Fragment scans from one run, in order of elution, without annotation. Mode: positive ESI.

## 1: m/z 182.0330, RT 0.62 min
moz:136.0011 | intensity:100
moz:117.9905 | intensity:99
moz:159.0171 | intensity:13
moz:141.0063 | intensity:12
moz:99.9798 | intensity:8
moz:80.9480 | intensity:3
moz:82.9450 | intensity:3
moz:110.0578 | intensity:2

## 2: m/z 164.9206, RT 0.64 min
moz:101.1155 | intensity:100
moz:164.9205 | intensity:54
moz:100.1122 | intensity:32
moz:106.0407 | intensity:19
moz:105.0369 | intensity:18
moz:96.9218 | intensity:6
moz:101.0253 | intensity:5
moz:86.0602 | intensity:4
moz:100.0245 | intensity:3
moz:120.9992 | intensity:2
moz:147.0154 | intensity:2

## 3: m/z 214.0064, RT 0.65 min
moz:152.9594 | intensity:100
moz:80.9481 | intensity:71
moz:214.0073 | intensity:50
moz:111.0417 | intensity:31
moz:156.0421 | intensity:12
moz:127.0189 | intensity:10
moz:155.0137 | intensity:9
moz:155.0316 | intensity:7
moz:140.0683 | intensity:7
moz:173.0421 | intensity:6
moz:154.0842 | intensity:5
moz:186.0605 | intensity:5
moz:82.9451 | intensity:5
moz:196.0453 | intensity:4
moz:84.0810 | intensity:3
moz:136.0483 | intensity:3
moz:208.9547 | intensity:3
moz:139.0585 | intensity:3
moz:138.0549 | intensity:3
moz:94.0653 | intensity:2
moz:138.0887 | intensity:2

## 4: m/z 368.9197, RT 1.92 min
moz:257.9749 | intensity:100
moz:368.9197 | intensity:22
moz:212.9770 | intensity:14
moz:293.8868 | intensity:6
moz:341.2668 | intensity:6
moz:110.0715 | intensity:5
moz:294.8947 | intensity:3
moz:213.9853 | intensity:3
moz:228.1819 | intensity:3
moz:135.0665 | intensity:3
moz:84.0809 | intensity:3
moz:292.9025 | intensity:2
moz:86.0966 | intensity:2

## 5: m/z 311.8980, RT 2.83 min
moz:203.9768 | intensity:100
moz:241.8812 | intensity:85
moz:279.8716 | intensity:32
moz:311.8979 | intensity:29
moz:209.8550 | intensity:14
moz:147.9393 | intensity:5
moz:84.0808 | intensity:5
moz:86.0966 | intensity:5
moz:190.9577 | intensity:5
moz:189.9498 | intensity:2
moz:129.1024 | intensity:2
moz:269.8761 | intensity:2

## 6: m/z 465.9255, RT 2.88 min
moz:127.0324 | intensity:100
moz:465.9254 | intensity:68
moz:202.0644 | intensity:59
moz:264.8681 | intensity:36
moz:128.0402 | intensity:23
moz:141.0480 | intensity:21
moz:185.0379 | intensity:13
moz:156.0589 | intensity:6
moz:124.0869 | intensity:4
moz:158.0747 | intensity:4
moz:201.0565 | intensity:4
moz:129.0480 | intensity:3
moz:139.0324 | intensity:3
moz:129.0280 | intensity:2
moz:157.0432 | intensity:2

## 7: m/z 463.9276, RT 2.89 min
moz:127.0324 | intensity:100
moz:463.9275 | intensity:67
moz:202.0644 | intensity:59
moz:262.8703 | intensity:34
moz:128.0402 | intensity:23
moz:141.0481 | intensity:20
moz:185.0379 | intensity:13
moz:156.0590 | intensity:6
moz:201.0567 | intensity:4
moz:124.0870 | intensity:4
moz:158.0747 | intensity:4
moz:139.0324 | intensity:3
moz:129.0480 | intensity:3
moz:114.0247 | intensity:2
moz:157.0433 | intensity:2

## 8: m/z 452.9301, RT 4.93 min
moz:452.9303 | intensity:100
moz:128.0403 | intensity:73
moz:157.0432 | intensity:73
moz:173.0381 | intensity:52
moz:171.0587 | intensity:38
moz:264.8683 | intensity:34
moz:420.9042 | intensity:25
moz:188.0615 | intensity:8
moz:127.0324 | intensity:6
moz:189.0690 | intensity:4
moz:139.0323 | intensity:3
moz:129.0487 | intensity:2
moz:434.9181 | intensity:2
moz:86.0966 | intensity:2
moz:130.0360 | intensity:2

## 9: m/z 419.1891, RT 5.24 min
moz:123.0417 | intensity:100
moz:137.0575 | intensity:51
moz:197.0782 | intensity:47
moz:419.1897 | intensity:27
moz:271.1164 | intensity:25
moz:179.0675 | intensity:21
moz:211.0946 | intensity:21
moz:86.0965 | intensity:15
moz:345.1527 | intensity:14
moz:165.0526 | intensity:11
moz:151.0729 | intensity:8
moz:223.9265 | intensity:4
moz:84.0809 | intensity:4
moz:86.9312 | intensity:4
moz:166.9089 | intensity:4

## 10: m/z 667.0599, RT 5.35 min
moz:254.1165 | intensity:100
moz:333.0349 | intensity:85
moz:335.0328 | intensity:80
moz:334.0382 | intensity:3
moz:86.0964 | intensity:2

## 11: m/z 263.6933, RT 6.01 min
moz:255.2093 | intensity:100
moz:230.1905 | intensity:11
moz:92.0495 | intensity:3
moz:106.0652 | intensity:3
moz:93.0575 | intensity:3
moz:141.1042 | intensity:3
moz:132.0808 | intensity:2
moz:118.0651 | intensity:2

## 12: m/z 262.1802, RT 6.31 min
moz:244.1698 | intensity:100
moz:262.1767 | intensity:65
moz:230.1906 | intensity:20
moz:93.0574 | intensity:13
moz:106.0652 | intensity:9
moz:216.1748 | intensity:9
moz:169.0859 | intensity:7
moz:92.0495 | intensity:7
moz:127.0756 | intensity:5
moz:90.9768 | intensity:5
moz:132.0806 | intensity:5
moz:99.0805 | intensity:5
moz:101.0599 | intensity:4
moz:118.0647 | intensity:4
moz:109.0648 | intensity:4
moz:148.1120 | intensity:3
moz:130.0654 | intensity:3
moz:168.1277 | intensity:3
moz:204.1753 | intensity:3
moz:231.1940 | intensity:3
moz:94.0652 | intensity:3
moz:117.0573 | intensity:2
moz:227.1275 | intensity:2
moz:162.1278 | intensity:2
moz:134.0964 | intensity:2

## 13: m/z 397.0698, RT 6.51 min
moz:284.1271 | intensity:100
moz:365.0436 | intensity:88
moz:283.1190 | intensity:23
moz:209.0788 | intensity:13
moz:269.1033 | intensity:7
moz:123.0417 | intensity:7
moz:214.0745 | intensity:6
moz:241.1083 | intensity:6
moz:294.9908 | intensity:5
moz:237.1101 | intensity:5
moz:193.0838 | intensity:3
moz:286.1316 | intensity:3
moz:234.2044 | intensity:3
moz:267.1207 | intensity:3
moz:157.0518 | intensity:2

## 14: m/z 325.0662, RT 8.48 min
moz:267.0607 | intensity:100
moz:325.0662 | intensity:52
moz:237.1099 | intensity:6
moz:123.0419 | intensity:5
moz:120.9875 | intensity:3
moz:229.0096 | intensity:3
moz:266.2481 | intensity:3
moz:123.0806 | intensity:3
moz:193.0841 | intensity:2
moz:179.0679 | intensity:2
moz:137.0576 | intensity:2

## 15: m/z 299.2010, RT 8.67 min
moz:93.0700 | intensity:100
moz:129.0699 | intensity:98
moz:299.2027 | intensity:93
moz:143.0857 | intensity:68
moz:171.1171 | intensity:68
moz:117.0699 | intensity:58
moz:157.1015 | intensity:56
moz:91.0543 | intensity:56
moz:131.0856 | intensity:55
moz:240.2324 | intensity:43
moz:79.0545 | intensity:42
moz:281.1907 | intensity:40
moz:119.0860 | intensity:40
moz:81.0702 | intensity:38
moz:105.0700 | intensity:36
moz:107.0856 | intensity:35
moz:135.0806 | intensity:35
moz:185.1325 | intensity:33
moz:95.0857 | intensity:33
moz:169.1013 | intensity:33
moz:263.1798 | intensity:33
moz:145.1013 | intensity:31
moz:183.1168 | intensity:29
moz:121.1013 | intensity:27
moz:133.1016 | intensity:26
moz:155.0856 | intensity:25
moz:197.1324 | intensity:23
moz:147.1171 | intensity:22
moz:159.1173 | intensity:20
moz:239.1798 | intensity:19
moz:221.1330 | intensity:18
moz:199.1479 | intensity:17
moz:141.0699 | intensity:16
moz:225.1276 | intensity:15
moz:181.1016 | intensity:14
moz:195.1171 | intensity:13

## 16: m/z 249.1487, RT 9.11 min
moz:249.1518 | intensity:100
moz:137.0598 | intensity:41
moz:135.0803 | intensity:17
moz:107.0860 | intensity:8
moz:191.0684 | intensity:8
moz:161.0969 | intensity:7
moz:111.0447 | intensity:6
moz:231.1753 | intensity:6
moz:109.0652 | intensity:5
moz:81.0706 | intensity:5
moz:203.1440 | intensity:5
moz:231.1393 | intensity:5
moz:119.0861 | intensity:4
moz:79.0545 | intensity:4
moz:213.1274 | intensity:4
moz:121.1015 | intensity:4
moz:149.0968 | intensity:3
moz:91.0548 | intensity:3
moz:137.0964 | intensity:3
moz:95.0858 | intensity:3
moz:123.0805 | intensity:3
moz:109.1022 | intensity:3
moz:93.0702 | intensity:3
moz:159.0322 | intensity:2
moz:187.1487 | intensity:2
moz:191.1078 | intensity:2
moz:84.9599 | intensity:2
moz:175.1125 | intensity:2
moz:157.1017 | intensity:2
moz:203.0603 | intensity:2
moz:87.0258 | intensity:2
moz:110.1240 | intensity:2

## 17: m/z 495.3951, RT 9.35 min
moz:495.3951 | intensity:100
moz:459.2914 | intensity:43
moz:427.2444 | intensity:5
moz:319.3038 | intensity:3
moz:193.0840 | intensity:2
moz:123.0416 | intensity:2
moz:301.2950 | intensity:2
moz:115.0865 | intensity:1
moz:209.0791 | intensity:1
moz:107.0856 | intensity:1
moz:237.1089 | intensity:1
moz:181.0846 | intensity:1
moz:84.0811 | intensity:1

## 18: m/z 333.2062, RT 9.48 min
moz:333.2042 | intensity:100
moz:93.0700 | intensity:40
moz:107.0856 | intensity:34
moz:111.0442 | intensity:33
moz:149.0963 | intensity:20
moz:107.0493 | intensity:18
moz:135.0805 | intensity:18
moz:99.0442 | intensity:18
moz:153.0912 | intensity:15
moz:105.0700 | intensity:15
moz:147.0806 | intensity:14
moz:91.0544 | intensity:13
moz:79.0545 | intensity:13
moz:119.0856 | intensity:11
moz:203.1068 | intensity:10
moz:117.0700 | intensity:9
moz:161.0965 | intensity:8
moz:129.0698 | intensity:8
moz:111.0805 | intensity:8
moz:121.0649 | intensity:7
moz:81.0702 | intensity:7
moz:83.0858 | intensity:7
moz:133.0648 | intensity:7
moz:109.0650 | intensity:7
moz:199.1117 | intensity:7
moz:95.0493 | intensity:7
moz:85.0287 | intensity:7
moz:185.0963 | intensity:7
moz:143.0858 | intensity:6
moz:83.0494 | intensity:6
moz:95.0857 | intensity:6
moz:157.1013 | intensity:6
moz:315.1957 | intensity:6
moz:131.0857 | intensity:6
moz:163.1120 | intensity:6
moz:125.0963 | intensity:5

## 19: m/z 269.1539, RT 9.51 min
moz:269.1562 | intensity:100
moz:209.1329 | intensity:30
moz:167.0857 | intensity:24
moz:213.0912 | intensity:23
moz:123.0419 | intensity:16
moz:181.1013 | intensity:15
moz:129.0699 | intensity:14
moz:117.0700 | intensity:14
moz:171.0807 | intensity:13
moz:181.0837 | intensity:11
moz:111.0442 | intensity:11
moz:143.0856 | intensity:11
moz:95.0857 | intensity:11
moz:185.0965 | intensity:10
moz:155.0856 | intensity:8
moz:239.2574 | intensity:8
moz:141.0699 | intensity:8
moz:81.0700 | intensity:8
moz:93.0700 | intensity:8
moz:123.0805 | intensity:7
moz:251.1449 | intensity:7
moz:85.0286 | intensity:7
moz:105.0703 | intensity:7
moz:109.1013 | intensity:7
moz:93.0574 | intensity:7
moz:107.0858 | intensity:7
moz:199.0761 | intensity:7
moz:153.0699 | intensity:7
moz:79.0545 | intensity:6
moz:91.0544 | intensity:6
moz:157.0651 | intensity:6
moz:227.1438 | intensity:6
moz:244.2068 | intensity:6
moz:157.1015 | intensity:6
moz:211.0944 | intensity:6
moz:251.2570 | intensity:6

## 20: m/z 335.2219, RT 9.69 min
moz:335.2199 | intensity:100
moz:95.0857 | intensity:44
moz:155.1068 | intensity:36
moz:109.1013 | intensity:23
moz:317.2093 | intensity:23
moz:119.0857 | intensity:22
moz:247.2035 | intensity:19
moz:137.0964 | intensity:18
moz:93.0701 | intensity:16
moz:203.1060 | intensity:12
moz:91.0544 | intensity:11
moz:81.0702 | intensity:10
moz:147.0805 | intensity:9
moz:105.0700 | intensity:9
moz:79.0546 | intensity:8
moz:161.0962 | intensity:8
moz:99.0805 | intensity:8
moz:107.0493 | intensity:7
moz:95.0492 | intensity:7
moz:113.0600 | intensity:6
moz:117.0702 | intensity:6
moz:85.0287 | intensity:6
moz:145.1013 | intensity:6
moz:109.0648 | intensity:6
moz:97.0650 | intensity:6
moz:299.2000 | intensity:6
moz:147.1171 | intensity:5
moz:123.0807 | intensity:5
moz:165.0910 | intensity:5
moz:135.0802 | intensity:5
moz:107.0856 | intensity:5
moz:273.2185 | intensity:5
moz:143.0857 | intensity:4
moz:99.0441 | intensity:4
moz:185.0966 | intensity:4
moz:129.0701 | intensity:4

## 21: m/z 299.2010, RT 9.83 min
moz:299.2044 | intensity:100
moz:171.1170 | intensity:34
moz:143.0856 | intensity:31
moz:129.0700 | intensity:28
moz:157.1014 | intensity:26
moz:281.1902 | intensity:26
moz:91.0543 | intensity:22
moz:131.0856 | intensity:21
moz:119.0857 | intensity:21
moz:105.0701 | intensity:21
moz:95.0856 | intensity:20
moz:133.1014 | intensity:20
moz:117.0700 | intensity:19
moz:93.0699 | intensity:19
moz:145.1014 | intensity:19
moz:185.1324 | intensity:18
moz:155.0854 | intensity:18
moz:197.1326 | intensity:17
moz:169.1010 | intensity:17
moz:183.1170 | intensity:17
moz:81.0701 | intensity:17
moz:263.1797 | intensity:17
moz:79.0545 | intensity:15
moz:109.1014 | intensity:14
moz:121.1012 | intensity:14
moz:159.1170 | intensity:14
moz:107.0856 | intensity:12
moz:229.1224 | intensity:11
moz:215.1434 | intensity:11
moz:123.0807 | intensity:10
moz:221.1329 | intensity:10
moz:173.1323 | intensity:10
moz:239.1800 | intensity:9
moz:199.1483 | intensity:9
moz:225.1276 | intensity:8
moz:253.1988 | intensity:8

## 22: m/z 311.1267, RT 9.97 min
moz:311.1251 | intensity:100
moz:142.9387 | intensity:99
moz:123.0417 | intensity:13
moz:237.1101 | intensity:13
moz:293.2113 | intensity:11
moz:181.0838 | intensity:6
moz:95.0856 | intensity:5
moz:193.0837 | intensity:4
moz:97.0649 | intensity:4
moz:137.0571 | intensity:4
moz:123.0804 | intensity:4
moz:179.0681 | intensity:4
moz:109.1013 | intensity:3
moz:253.1057 | intensity:3
moz:81.0702 | intensity:2
moz:99.0443 | intensity:2
moz:121.0627 | intensity:2
moz:121.1013 | intensity:2
moz:83.0858 | intensity:2

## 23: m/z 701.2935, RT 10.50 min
moz:359.1471 | intensity:100
moz:365.1366 | intensity:48
moz:365.2070 | intensity:14
moz:303.0848 | intensity:3

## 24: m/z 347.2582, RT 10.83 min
moz:347.2562 | intensity:100
moz:139.1116 | intensity:20
moz:81.0701 | intensity:13
moz:93.0701 | intensity:12
moz:123.0807 | intensity:12
moz:105.0700 | intensity:10
moz:119.0857 | intensity:9
moz:107.0855 | intensity:9
moz:109.1012 | intensity:9
moz:97.0649 | intensity:9
moz:91.0543 | intensity:9
moz:149.0965 | intensity:9
moz:95.0856 | intensity:8
moz:131.0858 | intensity:8
moz:171.1168 | intensity:8
moz:121.1010 | intensity:7
moz:289.1412 | intensity:7
moz:175.1117 | intensity:7
moz:329.2481 | intensity:7
moz:99.0438 | intensity:7
moz:197.1324 | intensity:6
moz:137.0967 | intensity:6
moz:189.1277 | intensity:6
moz:217.1595 | intensity:6
moz:145.1012 | intensity:6
moz:279.1202 | intensity:6
moz:329.2091 | intensity:6
moz:135.1167 | intensity:6
moz:109.0650 | intensity:5
moz:191.1430 | intensity:5
moz:133.1010 | intensity:5
moz:123.0415 | intensity:5
moz:123.1167 | intensity:5
moz:101.0598 | intensity:5
moz:129.0698 | intensity:5
moz:79.0544 | intensity:5

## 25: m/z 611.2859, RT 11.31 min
moz:567.2961 | intensity:100
moz:611.2830 | intensity:91
moz:123.0418 | intensity:20
moz:503.2431 | intensity:17
moz:535.2771 | intensity:13
moz:237.1088 | intensity:11
moz:593.2745 | intensity:10
moz:465.2251 | intensity:9
moz:137.0571 | intensity:8
moz:195.0991 | intensity:6
moz:491.2049 | intensity:6
moz:181.0829 | intensity:5
moz:293.1360 | intensity:5
moz:451.2130 | intensity:5
moz:552.2634 | intensity:5
moz:193.0827 | intensity:5
moz:251.1244 | intensity:5
moz:267.1183 | intensity:4
moz:283.2623 | intensity:4
moz:235.1305 | intensity:4
moz:339.1570 | intensity:4
moz:421.2328 | intensity:4
moz:223.0936 | intensity:4
moz:179.0667 | intensity:3
moz:209.0771 | intensity:3
moz:253.1050 | intensity:3
moz:121.0622 | intensity:3
moz:251.0892 | intensity:3
moz:107.0856 | intensity:3
moz:579.2607 | intensity:3
moz:295.1490 | intensity:3
moz:221.1146 | intensity:3
moz:165.0516 | intensity:3
moz:197.0782 | intensity:3
moz:337.1974 | intensity:3
moz:325.2162 | intensity:3

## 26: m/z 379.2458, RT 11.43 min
moz:137.0211 | intensity:100
moz:321.1306 | intensity:63
moz:123.0415 | intensity:40
moz:193.0834 | intensity:27
moz:311.1469 | intensity:25
moz:209.0791 | intensity:23
moz:319.1513 | intensity:21
moz:291.1565 | intensity:20
moz:379.2483 | intensity:19
moz:191.0685 | intensity:19
moz:151.0368 | intensity:16
moz:178.0233 | intensity:15
moz:132.9870 | intensity:15
moz:237.1096 | intensity:13
moz:249.1111 | intensity:13
moz:193.0471 | intensity:12
moz:321.1674 | intensity:12
moz:311.1098 | intensity:11
moz:265.1044 | intensity:10
moz:103.0128 | intensity:10
moz:233.1154 | intensity:10
moz:291.1921 | intensity:9
moz:333.1665 | intensity:9
moz:179.0676 | intensity:9
moz:347.2181 | intensity:9
moz:125.0210 | intensity:9
moz:221.0787 | intensity:9
moz:321.2061 | intensity:8
moz:223.0938 | intensity:8
moz:291.1201 | intensity:8
moz:277.1788 | intensity:8
moz:207.0993 | intensity:8
moz:177.0891 | intensity:8
moz:107.9668 | intensity:7
moz:205.0833 | intensity:7
moz:235.0940 | intensity:7

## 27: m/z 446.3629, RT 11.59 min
moz:95.0856 | intensity:100
moz:429.3360 | intensity:79
moz:81.0701 | intensity:76
moz:131.0856 | intensity:65
moz:105.0699 | intensity:57
moz:145.1013 | intensity:49
moz:93.0700 | intensity:48
moz:367.2997 | intensity:46
moz:143.0855 | intensity:45
moz:117.0700 | intensity:44
moz:129.0699 | intensity:44
moz:91.0543 | intensity:43
moz:79.0543 | intensity:43
moz:123.0439 | intensity:41
moz:109.1013 | intensity:40
moz:121.1010 | intensity:38
moz:119.0856 | intensity:37
moz:385.3089 | intensity:36
moz:97.0649 | intensity:36
moz:107.0856 | intensity:32
moz:99.0442 | intensity:30
moz:157.1012 | intensity:29
moz:83.0856 | intensity:27
moz:133.1014 | intensity:26
moz:159.1169 | intensity:23
moz:109.0644 | intensity:22
moz:135.0802 | intensity:19
moz:113.0598 | intensity:19
moz:123.0804 | intensity:19
moz:133.0646 | intensity:18
moz:87.0442 | intensity:18
moz:135.1167 | intensity:17
moz:123.1167 | intensity:17
moz:147.0806 | intensity:17
moz:95.0491 | intensity:15
moz:171.1169 | intensity:15

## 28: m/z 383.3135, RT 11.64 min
moz:383.3133 | intensity:100
moz:123.0417 | intensity:54
moz:137.0574 | intensity:30
moz:237.1100 | intensity:19
moz:142.9386 | intensity:19
moz:253.1051 | intensity:18
moz:121.0624 | intensity:18
moz:179.0679 | intensity:16
moz:295.1522 | intensity:14
moz:195.0993 | intensity:13
moz:181.0834 | intensity:12
moz:193.0838 | intensity:10
moz:209.0781 | intensity:8
moz:223.0942 | intensity:8
moz:211.0945 | intensity:6
moz:125.0209 | intensity:6
moz:177.0878 | intensity:6
moz:123.0800 | intensity:6
moz:135.0782 | intensity:5
moz:151.0728 | intensity:5
moz:164.0813 | intensity:5
moz:197.0780 | intensity:5
moz:309.1308 | intensity:5
moz:163.0729 | intensity:4
moz:251.1250 | intensity:4
moz:153.0525 | intensity:4
moz:267.1200 | intensity:4
moz:235.1304 | intensity:4
moz:169.0470 | intensity:4
moz:253.1402 | intensity:4
moz:325.1611 | intensity:3
moz:221.1152 | intensity:3
moz:97.0648 | intensity:3
moz:165.0525 | intensity:3
moz:111.0804 | intensity:3
moz:183.0621 | intensity:3

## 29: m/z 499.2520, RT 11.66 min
moz:123.0417 | intensity:100
moz:90.9767 | intensity:68
moz:226.9518 | intensity:56
moz:237.1099 | intensity:54
moz:499.2477 | intensity:51
moz:158.9644 | intensity:48
moz:137.0575 | intensity:32
moz:181.0837 | intensity:31
moz:179.0680 | intensity:28
moz:195.0990 | intensity:26
moz:311.1475 | intensity:23
moz:197.0785 | intensity:21
moz:251.1260 | intensity:20
moz:295.1519 | intensity:18
moz:193.0836 | intensity:16
moz:351.1789 | intensity:14
moz:235.1310 | intensity:13
moz:177.0886 | intensity:13
moz:253.1046 | intensity:13
moz:223.0941 | intensity:12
moz:369.1888 | intensity:11
moz:209.0786 | intensity:11
moz:211.0943 | intensity:9
moz:309.1671 | intensity:9
moz:109.1012 | intensity:9
moz:121.0625 | intensity:9
moz:151.0734 | intensity:8
moz:425.2154 | intensity:8
moz:221.1146 | intensity:8
moz:179.1043 | intensity:8
moz:267.1211 | intensity:7
moz:277.1417 | intensity:7
moz:293.1380 | intensity:6
moz:165.0530 | intensity:6
moz:253.1407 | intensity:6
moz:125.0209 | intensity:6

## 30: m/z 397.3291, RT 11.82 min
moz:397.3293 | intensity:100
moz:209.0786 | intensity:19
moz:123.0416 | intensity:11
moz:237.1100 | intensity:10
moz:193.0835 | intensity:5
moz:267.1210 | intensity:5
moz:137.0574 | intensity:4
moz:207.0995 | intensity:4
moz:179.0681 | intensity:2
moz:323.1459 | intensity:2
moz:121.0624 | intensity:2
moz:181.0835 | intensity:2
moz:195.0996 | intensity:2
moz:239.0891 | intensity:2
moz:177.0891 | intensity:2
moz:249.1102 | intensity:1
moz:163.0732 | intensity:1
moz:251.1254 | intensity:1
moz:365.1574 | intensity:1
moz:379.3129 | intensity:1
moz:223.0941 | intensity:1
moz:211.0946 | intensity:1
moz:235.0952 | intensity:1
moz:165.0522 | intensity:1
moz:123.0805 | intensity:1
moz:179.1044 | intensity:1
moz:235.1302 | intensity:1
moz:191.0677 | intensity:1
moz:253.1049 | intensity:1
moz:153.0524 | intensity:1
moz:283.1156 | intensity:1
moz:109.1013 | intensity:1
moz:309.1676 | intensity:1
moz:97.0649 | intensity:1
moz:197.0775 | intensity:1
moz:253.1416 | intensity:1

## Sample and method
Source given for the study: Coral
Instrument: Q Exactive
Study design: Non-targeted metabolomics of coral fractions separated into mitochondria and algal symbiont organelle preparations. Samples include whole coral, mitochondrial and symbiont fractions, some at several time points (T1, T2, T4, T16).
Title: Coral Organelles
